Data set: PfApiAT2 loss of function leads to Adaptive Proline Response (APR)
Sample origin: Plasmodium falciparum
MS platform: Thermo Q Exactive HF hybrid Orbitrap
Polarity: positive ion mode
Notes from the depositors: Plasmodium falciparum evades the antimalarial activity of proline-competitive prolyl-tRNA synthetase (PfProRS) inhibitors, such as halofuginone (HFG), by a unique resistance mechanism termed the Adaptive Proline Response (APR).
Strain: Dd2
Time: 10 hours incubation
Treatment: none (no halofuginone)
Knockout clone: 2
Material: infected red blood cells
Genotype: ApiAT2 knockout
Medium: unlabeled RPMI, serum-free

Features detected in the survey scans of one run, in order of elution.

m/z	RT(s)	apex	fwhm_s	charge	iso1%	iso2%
752.556	339	3.8e5	1	1	52	-
788.614	339	3.8e5	1	-	-	-
669.179	339	3.5e5	2	1	50	-
76.722	339	2.5e5	3	-	-	-
688.489	340	1.4e6	3	1	49	-
339.288	340	1.2e6	3	1	26	-
686.474	340	1.0e6	2	1	48	-
676.489	340	3.1e5	3	1	46	26
732.516	340	2.5e5	3	1	48	-
614.180	341	1.1e6	9	-	-	-
384.114	341	3.6e5	6	-	-	-
535.400	341	3.2e5	3	2	60	-
90.281	341	2.7e5	4	-	-	-
662.474	341	4.9e5	3	1	49	-
369.083	341	2.8e5	12	-	-	-
768.551	341	3.9e5	2	-	-	-
627.533	341	3.3e5	4	1	53	-
678.175	341	2.5e5	7	-	-	-
754.535	341	2.7e5	4	1	51	-
214.100	341	2.5e5	3	-	-	-
675.223	342	3.1e5	7	-	-	-
786.525	343	1.7e6	4	1	44	-
186.212	343	9.2e5	3	-	-	-
784.510	343	7.8e5	5	-	-	-
328.320	343	6.0e5	6	-	-	-
362.341	343	3.5e5	5	1	34	-
287.248	343	3.2e5	4	-	-	-
186.207	343	2.7e5	2	-	-	-
118.065	343	9.0e5	6	-	-	-
758.566	343	2.9e5	4	1	55	-
619.184	343	2.6e5	10	-	-	-
74.096	343	1.7e6	7	-	-	-
314.304	343	5.6e5	6	-	-	-
164.091	343	4.5e5	13	-	-	-
186.512	344	4.4e5	5	-	-	-
790.556	344	1.7e6	5	1	43	16
184.986	344	6.1e5	2	-	-	-
185.934	344	4.1e5	5	-	-	-
785.513	344	4.0e5	6	-	-	-
335.009	344	2.4e5	3	-	-	-
124.087	344	2.3e6	8	-	-	-
721.229	344	9.2e5	8	1	45	15
603.534	344	3.4e5	6	-	-	-
98.512	345	1.2e6	2	-	-	-
108.081	345	9.1e5	13	-	-	-
571.428	345	7.7e5	3	2	65	-
583.323	345	7.1e5	2	1	25	-
172.956	345	6.8e5	3	-	-	-
83.576	345	6.1e5	2	-	-	-
113.964	345	5.3e5	3	-	-	-
86.095	345	5.2e5	6	-	-	-
131.930	345	4.9e5	3	-	-	-
143.959	345	3.2e5	3	-	-	-
224.011	345	2.6e5	1	-	-	-
776.541	345	2.6e5	2	-	-	-
77.038	345	2.5e5	2	-	-	-
180.990	345	2.5e5	2	-	-	-
139.963	345	2.5e5	1	-	-	-
301.292	345	1.7e6	6	-	-	-
732.552	345	1.6e6	3	1	50	-
159.969	345	1.3e6	2	-	-	-
110.020	345	7.9e5	2	-	-	-
298.346	345	7.2e5	6	-	-	-
730.536	345	4.1e5	3	-	-	-
187.218	345	7.7e5	4	-	-	-
760.510	345	5.8e5	5	1	46	-
256.299	345	3.5e5	7	-	-	-
762.526	345	1.1e6	6	1	39	-
338.341	346	7.5e5	3	-	-	-
740.521	346	4.3e5	1	-	-	-
577.518	346	2.7e5	3	-	-	-
731.539	346	2.7e5	3	-	-	-
124.087	346	2.0e6	1	-	-	-
370.431	346	2.8e5	4	-	-	-
74.096	346	1.9e6	3	-	-	-
187.218	347	9.4e5	3	1	16	-
137.046	347	5.8e5	1	-	-	-
651.144	347	3.3e5	2	1	45	-
146.081	347	3.1e5	14	-	-	-
314.341	347	2.8e5	6	-	-	-
263.073	347	2.8e5	6	-	-	-
359.305	347	2.5e5	3	-	-	-
615.179	347	1.4e6	4	-	-	-
348.289	347	1.2e6	9	-	-	-
711.200	347	1.0e6	2	1	54	42
697.209	347	7.6e5	1	1	39	-
350.305	347	6.1e5	11	-	-	-
621.415	347	5.0e5	3	-	-	-
444.404	347	3.5e5	5	-	-	-
204.086	347	2.5e5	11	-	-	-
83.060	347	2.9e5	5	-	-	-
270.315	348	1.3e6	5	-	-	-
118.065	348	8.4e5	5	-	-	-
223.988	348	3.0e5	29	-	-	-
557.914	348	2.5e5	4	-	-	-
286.310	349	6.0e5	5	-	-	-
557.412	349	4.0e5	3	1	25	-
555.292	349	2.7e5	3	-	-	-
244.263	349	8.4e5	9	-	-	-
284.344	349	3.6e5	12	-	-	-
286.337	349	1.1e6	12	-	-	-
326.377	350	6.7e5	4	1	30	-
172.956	350	4.8e5	1	-	-	-
228.268	350	1.7e6	6	1	17	-
340.393	350	1.5e6	4	1	27	-
214.100	350	2.6e5	5	-	-	-
316.320	350	2.3e6	11	1	21	-
286.273	350	2.7e5	7	-	-	-
217.107	350	2.8e5	26	-	-	-
432.368	351	2.8e5	5	1	39	-
330.300	352	5.9e5	7	-	-	-
330.336	352	2.7e6	5	1	20	3
636.422	352	4.6e5	3	1	35	-
634.407	352	2.8e5	3	1	38	-
272.294	352	2.6e5	6	-	-	-
312.362	352	1.1e6	5	1	22	-
593.441	352	8.5e5	3	2	72	-
214.081	352	2.4e5	3	-	-	-
303.308	353	5.5e5	5	1	13	-
137.045	353	6.7e5	1	-	-	-
200.237	353	2.4e6	5	1	15	-
118.065	353	8.1e5	2	-	-	-
98.512	353	3.0e5	1	-	-	-
302.305	354	2.5e6	6	-	-	-
290.266	354	3.9e5	5	-	-	-
103.956	354	9.8e5	5	-	-	-
429.376	354	7.6e5	5	-	-	-
412.984	354	3.4e5	5	-	-	-
123.964	354	6.2e5	4	-	-	-
105.954	354	5.1e5	3	-	-	-
198.128	354	4.6e5	5	-	-	-
353.935	355	4.9e5	5	-	-	-
289.263	355	1.7e6	5	-	-	-
121.966	355	1.1e6	4	-	-	-
608.391	355	8.9e5	3	1	31	-
159.969	355	7.2e5	3	-	-	-
416.373	355	7.2e5	5	-	-	-
400.378	355	4.7e5	5	-	-	-
233.914	355	2.6e5	3	-	-	-
289.292	355	2.0e6	11	-	-	-
402.393	355	1.1e6	4	1	24	-
388.253	355	8.6e5	6	1	11	-
338.341	355	6.0e5	2	-	-	-
349.292	355	3.2e5	4	-	-	-
130.162	355	2.7e5	5	-	-	-
393.209	355	2.7e5	5	-	-	-
651.144	355	2.6e5	2	-	-	-
184.206	355	2.5e5	4	-	-	-
187.218	355	9.1e5	7	1	18	-
398.362	356	6.1e5	3	-	-	-
137.045	356	1.2e6	1	-	-	-
86.095	356	4.5e5	6	-	-	-
131.162	356	2.4e6	4	-	-	-
108.081	356	8.4e5	19	-	-	-
249.184	356	2.5e5	3	-	-	-
186.512	356	2.4e5	9	-	-	-
244.263	357	5.8e5	5	1	18	-
579.425	357	4.2e5	3	2	92	-
185.934	357	2.4e5	8	-	-	-
621.415	357	7.1e5	6	1	26	-
317.324	357	4.3e5	3	-	-	-
118.065	357	8.1e5	15	-	-	-
404.363	358	3.1e5	5	-	-	-
137.045	358	1.6e6	2	-	-	-
372.346	358	6.8e5	4	1	31	-
400.341	358	3.0e5	5	-	-	-
558.318	358	7.6e5	3	1	44	-
107.070	359	3.0e5	50	-	-	-
367.237	359	3.0e5	4	-	-	-
214.079	359	2.9e5	3	-	-	-
746.568	359	5.8e5	4	1	36	-
284.314	359	3.8e5	5	-	-	-
284.318	359	3.3e5	5	-	-	-
388.341	359	3.2e5	4	1	23	-
556.302	360	4.0e5	3	-	-	-
284.347	360	3.4e5	4	-	-	-
554.286	360	2.4e5	3	-	-	-
244.092	361	2.1e6	4	1	10	-
303.140	361	1.2e6	5	1	10	-
186.230	361	1.2e6	15	-	-	-
615.454	361	1.0e6	3	2	63	-
256.299	361	9.5e5	4	-	-	-
137.046	361	5.8e5	2	-	-	-
217.154	361	4.2e5	5	-	-	-
651.144	361	3.2e5	3	-	-	-
487.178	361	2.7e5	1	-	-	-
530.287	361	2.4e6	2	1	32	5
374.326	361	1.8e6	4	-	-	-
289.292	361	1.7e6	4	1	8	-
266.074	361	1.0e6	5	1	11	-
274.273	361	7.2e5	5	-	-	-
200.201	361	5.7e5	9	1	17	-
130.153	362	5.4e5	9	-	-	-
375.329	362	4.0e5	4	-	-	-
186.232	362	1.0e6	2	-	-	-
508.303	362	5.8e5	3	1	19	-
187.218	362	5.5e5	1	-	-	-
353.221	362	4.2e5	5	-	-	-
147.076	363	1.1e6	6	-	-	-
137.045	363	7.4e5	1	-	-	-
